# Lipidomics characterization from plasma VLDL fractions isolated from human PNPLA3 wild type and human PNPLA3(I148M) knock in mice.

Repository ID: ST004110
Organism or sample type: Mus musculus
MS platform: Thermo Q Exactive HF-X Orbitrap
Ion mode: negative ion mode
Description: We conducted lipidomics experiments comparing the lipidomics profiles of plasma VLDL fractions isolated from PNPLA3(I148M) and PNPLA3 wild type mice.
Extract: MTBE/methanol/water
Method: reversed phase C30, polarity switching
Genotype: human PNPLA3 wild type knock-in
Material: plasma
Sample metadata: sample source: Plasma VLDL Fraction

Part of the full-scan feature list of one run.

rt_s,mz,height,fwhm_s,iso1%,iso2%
1067,249.050,3.6e5,9,-,-
1070,248.953,4.4e5,20,-,-
1071,249.046,8.4e5,12,-,-
1071,845.677,4.2e5,11,60,-
1073,346.872,4.7e5,4,-,-
1073,348.870,2.9e5,4,-,-
1078,1011.872,4.5e5,6,70,34
1081,249.042,6.2e5,17,-,-
1081,692.622,3.8e5,6,49,-
1090,212.911,4.4e5,6,-,-
1093,346.872,4.6e5,4,-,-
1093,666.606,3.3e5,6,41,-
1093,348.869,3.3e5,4,-,-
1099,310.931,2.7e5,289,-,-
1099,248.904,7.3e5,7,-,-
1100,249.049,6.8e5,19,-,-
1103,248.901,9.3e5,37,-,-
1103,346.872,3.9e5,5,-,-
1103,348.870,2.7e5,7,-,-
1104,859.693,8.0e5,12,44,16
1111,1011.873,8.5e5,7,65,23
1119,249.045,8.4e5,14,-,-
1120,346.872,2.9e5,8,-,-
1121,248.953,3.7e5,15,-,-
1123,248.898,7.4e5,7,-,-
1126,348.870,2.8e5,6,-,-
1127,249.049,5.8e5,5,-,-
1128,346.872,4.3e5,6,-,-
1128,248.953,4.1e5,5,-,-
1135,248.904,6.2e5,5,-,-
1138,248.945,3.2e5,26,-,-
1141,346.872,6.0e5,5,-,-
1141,348.870,4.2e5,5,-,-
1141,248.953,3.7e5,8,-,-
1143,248.900,8.4e5,18,-,-
1148,694.637,4.7e5,7,55,-
1151,249.045,8.2e5,9,-,-
1151,346.872,4.1e5,8,-,-
1151,348.870,3.2e5,7,-,-
1155,248.949,2.9e5,36,-,-
1163,248.898,7.8e5,11,-,-
1163,249.051,3.0e5,5,-,-
1166,346.872,3.7e5,9,-,-
1166,249.044,8.8e5,12,-,-
1173,249.041,3.7e5,7,-,-
1175,346.872,3.5e5,3,-,-
1175,249.002,3.3e5,18,-,-
1177,248.958,6.1e5,11,-,-
1178,249.007,3.1e5,11,-,-
1180,248.898,6.6e5,5,-,-
1181,248.968,2.2e6,6,-,-
1195,249.006,3.5e5,13,-,-
1195,248.949,2.7e5,37,-,-
1198,230.047,6.5e5,529,-,-
1199,280.983,4.1e5,243,-,-
1202,248.943,3.9e5,19,-,-
1202,249.002,3.1e5,7,-,-
1204,248.905,5.9e5,6,-,-
1205,249.045,8.6e5,10,-,-
1207,248.993,4.4e5,29,-,-
1209,249.006,3.1e5,10,-,-
1218,248.944,3.3e5,17,-,-
1218,248.997,2.9e5,76,-,-
1219,249.047,8.5e5,23,-,-
1220,346.872,2.7e5,28,-,-
1225,248.941,3.6e5,10,-,-
1229,249.042,7.6e5,17,-,-
1234,346.872,2.8e5,5,-,-
1242,248.945,3.1e5,28,-,-
1249,249.048,7.8e5,6,-,-
1250,248.939,4.0e5,19,-,-
1250,248.895,2.7e5,3,-,-
1251,248.997,3.3e5,96,-,-
1254,249.005,3.8e5,38,-,-
1258,249.049,7.0e5,8,-,-
1264,230.986,2.8e5,322,-,-
1265,248.939,4.1e5,14,-,-
1272,280.940,2.2e6,17,-,-
1272,538.861,2.8e5,17,-,-
1274,249.046,9.5e5,10,-,-
1274,248.896,6.4e5,9,-,-
1274,248.944,3.1e5,14,-,-
1275,248.901,9.7e5,120,-,-
1275,770.962,3.1e5,22,-,-
1276,520.911,2.4e6,13,12,-
1276,518.916,3.4e5,22,-,-
1276,248.962,1.4e7,12,7,2
1276,384.936,3.2e6,13,7,-
1276,357.065,5.1e5,15,-,-
1276,263.985,5.1e5,12,-,-
1276,331.973,4.2e5,11,-,-
1276,306.919,3.3e5,10,-,-
1276,353.955,3.2e5,11,-,-
1276,516.919,2.8e5,23,-,-
1277,452.923,6.2e5,13,-,-
1278,502.903,3.5e5,21,-,-
1278,552.877,2.7e5,15,-,-
1279,504.900,3.6e5,48,-,-
1286,346.872,2.6e5,14,-,-
1289,249.045,8.5e5,10,-,-
1292,248.905,6.1e5,10,-,-
1295,248.945,3.5e5,24,-,-
1297,248.901,9.8e5,6,-,-
1298,506.897,2.9e5,14,-,-
1300,353.955,3.0e5,8,-,-
1302,248.906,4.0e5,4,-,-
1306,427.972,4.3e5,29,-,-
1307,248.901,1.0e6,12,-,-
1309,249.042,8.5e5,12,-,-
1310,348.870,2.8e5,3,-,-
1312,249.049,7.4e5,13,-,-
1316,248.897,5.8e5,8,-,-
1318,583.530,5.9e5,79,-,-
1318,611.562,4.6e5,76,-,-
1318,639.593,3.2e5,54,-,-
1318,248.967,4.2e6,14,-,-
1319,248.988,1.5e6,422,-,-
1319,249.045,1.0e6,30,-,-
1320,293.176,6.3e5,139,21,-
1321,248.944,3.5e5,12,-,-
1322,248.900,9.9e5,59,-,-
1324,688.958,3.1e5,119,-,-
1325,249.041,6.7e5,7,-,-
1326,249.007,2.9e5,6,-,-
1328,249.049,7.9e5,11,-,-
1329,248.940,3.7e5,11,-,-
1338,249.003,3.4e5,23,-,-
1339,556.501,3.4e5,28,-,-
1340,248.949,2.8e5,22,-,-
1342,248.962,1.4e7,10,7,2
1342,280.940,2.2e6,13,-,-
1342,442.894,3.2e5,5,-,-
1342,306.919,2.9e5,9,-,-
1342,374.907,2.6e5,6,-,-
1343,331.973,4.1e5,6,-,-
1343,353.955,3.3e5,6,-,-
1343,499.436,6.8e5,225,-,-
1345,555.499,8.4e5,226,-,-
1346,667.624,2.7e5,65,-,-
1347,426.968,4.4e6,23,9,-
1347,248.940,3.8e5,11,-,-
1349,543.027,2.6e5,24,-,-
1349,248.997,3.2e5,87,-,-
1362,249.046,8.8e5,13,-,-
1362,248.897,6.6e5,17,-,-
1363,346.872,2.6e5,10,-,-
1365,249.002,3.6e5,11,-,-
1365,248.942,4.0e5,19,-,-
1367,725.643,5.5e5,62,-,-
1367,267.068,4.4e5,10,-,-
1367,238.932,4.2e5,7,-,-
1367,588.898,3.9e5,10,-,-
1367,285.967,3.1e5,7,-,-
1367,509.494,3.1e5,12,-,-
1367,369.103,2.8e5,9,-,-
1367,495.479,2.8e5,11,35,-
1367,237.076,2.6e5,12,-,-
1367,242.176,2.6e5,25,-,-
1368,357.103,2.7e7,10,12,2
1368,248.962,1.7e7,11,8,2
1368,279.087,3.3e6,10,9,28
1368,316.948,2.5e6,7,5,-
1368,289.116,2.1e6,35,11,-
1368,229.094,1.9e6,166,9,-
1368,312.043,1.9e6,121,-,-
1368,452.923,1.2e6,7,9,-
1368,383.080,1.2e6,29,11,-
1368,275.100,1.2e6,24,-,-
1368,306.106,9.5e5,43,11,-
1368,730.620,9.2e5,13,33,-
1368,306.919,7.2e5,6,-,-
1368,331.973,7.1e5,7,-,-
1368,247.105,6.8e5,67,-,-
1368,251.092,6.2e5,10,-,-
1368,374.907,4.8e5,8,-,-
1368,244.055,4.6e5,7,-,-
1368,272.051,4.5e5,9,-,-
1368,201.099,4.0e5,47,-,-
1368,467.948,3.4e5,7,32,-
1368,287.099,3.4e5,12,-,-
1368,355.087,3.4e5,6,-,-
1368,481.463,3.3e5,14,47,-
1368,399.960,3.2e5,7,-,-
1368,1027.867,3.1e5,18,86,29
1368,212.988,3.0e5,7,-,-
1368,346.997,2.7e5,7,-,-
1368,367.907,2.6e5,8,-,-
1369,315.093,6.0e6,11,10,-
1369,329.108,5.0e6,9,11,4
1369,243.110,4.4e6,31,10,-
1369,286.066,3.0e6,9,8,-
1369,745.612,2.3e6,19,54,18
1369,343.087,2.0e6,7,11,-
1369,265.071,1.6e6,9,-,-
1369,263.985,7.4e5,7,-,-
1369,371.119,7.3e5,11,-,-
1369,353.955,5.9e5,7,-,-
1369,343.124,4.7e5,8,-,-
1369,299.098,4.1e5,11,-,-
1369,372.114,4.0e5,11,-,-
1369,442.895,3.7e5,8,-,-
1369,310.931,2.9e5,8,-,-
1369,378.919,2.6e5,6,-,-
1369,264.934,2.6e5,9,-,-
1370,726.646,2.8e5,19,37,-
1371,729.617,1.7e6,11,-,-
1371,357.065,5.3e5,16,-,-
1371,467.447,3.8e5,12,29,-
1371,453.432,3.3e5,12,-,-
1371,333.939,2.8e5,8,-,-
1372,249.005,3.7e5,9,-,-
1372,439.416,3.4e5,15,-,-
1372,701.585,3.3e5,11,-,-
1373,249.042,8.6e5,34,-,-
1373,222.969,3.2e5,461,-,-
1374,249.046,9.9e5,111,-,-
1374,527.467,9.6e5,204,44,-
1374,248.993,6.0e5,219,-,-
1374,253.145,3.3e5,72,-,-
1376,426.968,4.5e6,128,9,-
1376,248.904,8.3e5,6,-,-
1376,543.027,2.7e5,25,-,-
1377,249.007,3.3e5,8,-,-
1379,248.942,3.4e5,29,-,-
1386,584.533,2.8e5,54,-,-
1389,500.439,2.8e5,123,-,-
1392,249.049,6.7e5,42,-,-
1393,248.906,4.9e5,10,-,-
1394,249.004,3.7e5,15,-,-
1402,346.872,2.9e5,5,-,-
1409,249.006,3.5e5,9,-,-
1415,248.943,4.7e5,13,-,-
1416,248.905,5.8e5,13,-,-
1417,248.902,9.1e5,40,-,-
1422,249.004,3.1e5,15,-,-
1424,248.943,3.0e5,7,-,-
1427,248.985,1.1e6,95,-,-
1427,248.901,9.4e5,29,-,-
1432,249.006,3.3e5,7,-,-
1433,248.945,2.8e5,7,-,-
1437,248.940,3.7e5,11,-,-
1445,230.047,7.0e5,153,-,-
1446,248.905,6.0e5,8,-,-
1449,249.050,5.9e5,11,-,-
1453,249.042,5.8e5,19,-,-
1453,249.004,3.3e5,21,-,-
1454,248.945,3.0e5,5,-,-
1456,813.599,2.9e5,140,-,-
1458,248.898,8.3e5,15,-,-
1458,248.997,3.2e5,61,-,-
1462,248.941,3.3e5,16,-,-
1468,249.002,3.1e5,14,-,-
1469,248.953,3.4e5,8,-,-
1480,248.968,2.4e6,12,-,-
1480,249.006,3.3e5,13,-,-
1481,249.042,8.3e5,16,-,-
1482,248.898,7.0e5,18,-,-
1486,249.049,7.4e5,10,-,-
1492,248.993,4.8e5,83,-,-
1492,248.942,3.8e5,24,-,-
1492,249.003,3.7e5,13,-,-
1493,229.044,8.6e6,157,-,-
1496,249.045,9.1e5,31,-,-
1498,248.954,4.0e5,18,-,-
1498,262.075,2.6e5,5,-,-
1499,248.949,2.7e5,24,-,-
1502,248.901,9.6e5,65,-,-
1502,797.603,2.6e5,67,-,-
1503,248.997,2.9e5,17,-,-
1507,248.942,3.1e5,17,-,-
1507,498.784,2.6e5,4,-,-
1514,249.002,2.7e5,12,-,-
1520,367.135,5.3e5,11,-,-
1520,231.110,3.1e5,9,-,-
1521,329.108,9.2e6,8,11,1
1521,215.115,4.3e6,7,10,-
1521,261.121,3.1e6,7,11,-
1521,299.098,6.3e5,7,-,-
1522,316.948,2.6e6,6,7,-
1522,452.923,8.3e5,6,-,-
1522,427.156,8.0e5,6,15,-
1522,588.899,5.4e5,6,-,-
1522,359.169,5.2e5,5,-,-
1522,313.163,4.9e5,5,-,-
1522,375.164,3.2e5,6,-,-
1522,415.157,2.9e5,6,-,-
1523,457.167,7.4e5,7,16,-
1523,343.174,7.2e5,6,13,-
1523,294.954,5.8e5,7,-,-
1523,389.180,5.6e5,6,-,-
1523,310.931,4.9e5,6,-,-
1523,362.941,4.3e5,6,-,-
1523,227.028,4.3e5,8,-,-
1523,378.918,3.6e5,6,-,-
1523,371.901,2.9e5,7,-,-
1523,443.151,2.7e5,9,-,-
1523,430.929,2.6e5,6,-,-
1523,242.944,9.5e5,7,-,-
1523,362.876,3.8e5,11,35,-
1523,299.919,3.4e5,12,-,-
1524,226.966,1.1e6,8,14,18
1524,303.914,2.7e5,9,-,-
1526,254.991,5.9e5,6,-,-
1528,225.897,6.4e5,4,-,-
1528,257.939,4.9e5,14,-,-
1528,248.897,3.0e5,8,-,-
1530,249.042,3.4e5,6,-,-
1530,471.943,3.9e5,13,-,-
1534,235.926,5.3e6,12,-,-
1534,233.931,3.8e5,11,-,-
1534,227.894,3.3e5,6,-,-
1535,231.932,2.4e6,12,-,-
1535,352.854,7.7e5,4,-,-
1535,500.785,5.8e5,3,-,-
1535,469.782,4.4e5,4,-,-
1535,660.710,3.4e5,9,-,-
1535,390.871,3.4e5,6,23,-
1535,348.859,3.3e5,6,-,-
1535,239.950,3.3e5,5,-,-
1535,557.834,3.0e5,4,17,-
1535,299.919,2.8e5,5,-,-
1535,502.780,2.7e5,8,-,-
1540,225.897,1.4e6,4,-,-
1540,215.868,1.1e6,4,-,-
1540,352.854,9.0e5,4,-,-
1540,217.865,6.9e5,4,-,-
1540,239.950,4.3e5,4,-,-
1540,205.839,4.2e5,5,-,-
1540,207.931,4.1e5,6,-,-
1540,469.782,4.0e5,5,-,-
1540,207.837,4.0e5,4,-,-
1540,303.914,3.3e5,4,-,-
1540,390.871,2.7e5,4,-,-
1540,317.966,2.6e5,12,-,-
1547,304.914,4.6e5,29,-,-
1552,248.900,3.0e5,28,-,-
1580,248.903,2.6e5,22,-,-
1603,248.968,6.1e5,13,-,-
1604,248.901,2.6e5,28,-,-
1634,248.898,2.6e5,7,-,-
1639,248.902,3.0e5,6,-,-
1660,249.050,2.7e5,14,-,-
1662,249.046,3.6e5,43,-,-
1662,248.898,2.7e5,22,-,-
1664,248.904,3.0e5,5,-,-
1675,249.043,3.6e5,12,-,-
1682,249.043,3.3e5,9,-,-
1687,249.048,3.3e5,3,-,-
1694,248.904,3.8e5,14,-,-
1703,249.043,3.7e5,6,-,-
1711,248.904,4.0e5,16,-,-
1730,249.042,3.7e5,6,-,-
